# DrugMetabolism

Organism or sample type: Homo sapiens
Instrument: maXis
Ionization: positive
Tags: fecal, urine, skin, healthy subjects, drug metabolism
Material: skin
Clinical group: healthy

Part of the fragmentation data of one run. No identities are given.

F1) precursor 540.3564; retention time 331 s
productMz = [540.356, 538.381, 537.881, 537.367, 529.868, 529.371, 498.284, 497.278, 417.739, 417.241, 333.187, 298.168, 254.141, 243.155, 232.130, 221.141, 210.113, 199.125, 188.103, 177.111, 166.088, 144.077, 133.082, 89.056];
RelativeIntensity = [100.00, 1.34, 1.54, 1.12, 1.96, 1.10, 0.77, 2.25, 0.67, 0.86, 0.54, 0.66, 0.74, 0.61, 0.79, 1.18, 0.79, 0.58, 1.07, 2.47, 1.09, 0.73, 2.45, 2.52];

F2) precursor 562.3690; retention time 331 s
productMz = [562.368, 560.424, 560.369, 559.887, 559.417, 559.347, 551.876, 483.370, 409.257, 344.258, 309.283, 299.144, 298.171, 298.137, 267.156, 266.142, 265.252, 251.124, 249.145, 245.143, 232.130, 208.138, 207.135, 207.100, 177.112, 165.087, 133.081, 89.053];
RelativeIntensity = [100.00, 1.35, 1.09, 1.57, 4.48, 1.37, 1.39, 1.02, 1.29, 1.01, 2.18, 1.03, 1.11, 2.18, 2.78, 1.78, 1.99, 3.13, 1.00, 1.16, 1.84, 0.98, 12.27, 4.42, 1.48, 1.16, 2.16, 1.54];

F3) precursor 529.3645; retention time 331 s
productMz = [527.379, 526.378, 525.294, 523.264, 509.386, 485.343, 419.232, 417.244, 377.209, 333.191, 309.198, 300.732, 261.187, 254.144, 251.052, 232.128, 210.116, 203.146, 188.101, 177.108, 166.090, 165.909, 144.074, 133.085, 117.088, 111.115, 97.096, 89.055];
RelativeIntensity = [34.08, 100.00, 5.76, 5.17, 7.64, 6.11, 5.40, 10.46, 6.82, 5.05, 5.05, 7.05, 6.11, 14.10, 16.21, 15.39, 17.63, 4.93, 11.28, 28.32, 20.57, 5.05, 11.52, 14.93, 9.17, 7.05, 11.40, 34.67];

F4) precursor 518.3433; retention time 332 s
productMz = [518.343, 516.380, 516.357, 515.867, 515.387, 507.859, 507.352, 481.263, 406.249, 395.729, 395.226, 309.283, 221.138, 188.101, 177.110, 166.088, 155.098, 133.083, 89.054];
RelativeIntensity = [100.00, 1.35, 1.24, 0.95, 1.18, 1.61, 1.65, 0.66, 0.56, 0.89, 1.13, 0.70, 0.63, 0.68, 1.68, 0.97, 0.94, 1.60, 3.03];

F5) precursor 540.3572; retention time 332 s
productMz = [540.356, 538.394, 538.346, 537.876, 537.376, 530.368, 529.369, 522.541, 497.370, 497.283, 442.339, 437.039, 417.235, 377.214, 232.123, 217.098, 210.112, 201.087, 188.102, 183.102, 177.109, 173.077, 166.086, 165.090, 155.092, 133.082, 125.093, 89.058];
RelativeIntensity = [100.00, 0.86, 0.78, 0.90, 1.35, 0.81, 2.25, 0.60, 0.71, 2.33, 0.68, 0.57, 0.94, 0.86, 0.68, 0.59, 0.73, 0.54, 0.54, 0.87, 1.25, 0.75, 0.78, 0.57, 1.06, 1.29, 0.81, 1.03];

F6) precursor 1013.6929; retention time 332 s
productMz = [1013.694, 1011.677, 1011.164, 1010.724, 1009.739, 932.131, 177.109];
RelativeIntensity = [100.00, 1.30, 1.35, 1.53, 3.71, 1.05, 0.69];

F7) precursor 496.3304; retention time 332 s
productMz = [496.330, 493.343, 485.837, 485.336, 373.216, 221.137, 210.115, 188.100, 177.108, 166.088, 155.097, 133.082, 89.054, 85.096];
RelativeIntensity = [100.00, 0.87, 1.62, 1.31, 1.95, 0.87, 0.79, 1.09, 1.05, 0.95, 0.62, 2.02, 1.87, 1.09];

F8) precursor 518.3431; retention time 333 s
productMz = [518.344, 516.437, 516.395, 516.343, 515.382, 515.320, 508.397, 507.855, 507.392, 507.340, 415.277, 405.300, 395.725, 395.224, 379.385, 333.196, 322.240, 276.155, 254.142, 210.116, 188.099, 177.108, 166.088, 155.174, 133.084, 102.060, 89.055, 83.080];
RelativeIntensity = [100.00, 0.72, 1.61, 1.59, 1.74, 0.77, 0.67, 0.79, 0.60, 0.92, 0.77, 0.85, 0.67, 0.82, 0.59, 0.59, 0.59, 1.25, 1.29, 0.64, 3.31, 0.60, 0.74, 0.65, 1.74, 0.59, 3.96, 0.62];

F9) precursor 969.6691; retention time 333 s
productMz = [969.669, 967.648, 967.139, 966.707, 965.711, 233.176];
RelativeIntensity = [100.00, 1.06, 0.56, 1.13, 2.21, 0.57];

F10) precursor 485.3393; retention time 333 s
productMz = [483.573, 483.378, 483.289, 482.419, 482.354, 482.296, 481.267, 447.356, 443.308, 413.290, 411.325, 373.722, 373.207, 340.197, 300.230, 279.243, 276.152, 254.146, 188.101, 177.110, 166.086, 155.098, 153.092, 144.075, 133.078, 126.100, 123.113, 89.055];
RelativeIntensity = [7.35, 100.00, 7.84, 30.40, 44.36, 7.84, 9.56, 7.35, 12.74, 8.09, 11.77, 10.30, 20.35, 9.80, 7.84, 9.07, 7.60, 16.17, 20.84, 15.20, 22.79, 13.96, 10.30, 7.84, 19.60, 7.35, 7.35, 27.44];

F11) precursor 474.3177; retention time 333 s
productMz = [474.317, 472.358, 471.367, 463.338, 456.377, 455.371, 454.333, 425.350, 419.239, 364.174, 363.175, 351.202, 337.111, 314.279, 313.275, 307.110, 251.047, 240.239, 232.131, 221.143, 217.143, 188.107, 177.108, 166.089, 135.115, 133.083, 89.055, 85.097];
RelativeIntensity = [100.00, 1.60, 3.12, 0.89, 3.05, 6.34, 0.93, 1.10, 2.14, 1.21, 5.06, 0.87, 0.82, 1.67, 3.98, 2.21, 0.84, 1.13, 0.84, 1.21, 2.31, 0.95, 2.92, 2.08, 0.84, 3.29, 2.77, 1.80];

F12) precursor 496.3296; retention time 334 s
productMz = [496.330, 494.573, 494.418, 494.336, 494.029, 493.357, 493.329, 485.342, 467.397, 453.345, 441.230, 435.344, 424.309, 423.290, 381.279, 381.256, 373.213, 364.157, 309.176, 301.270, 300.236, 295.225, 277.211, 133.083, 113.128, 99.112, 95.085, 89.053];
RelativeIntensity = [100.00, 2.40, 1.37, 4.92, 1.54, 2.57, 3.21, 2.14, 1.58, 1.58, 2.10, 1.28, 1.80, 1.41, 3.16, 2.18, 1.45, 1.37, 1.41, 1.58, 1.54, 4.28, 4.19, 3.46, 1.41, 1.63, 1.37, 4.36];
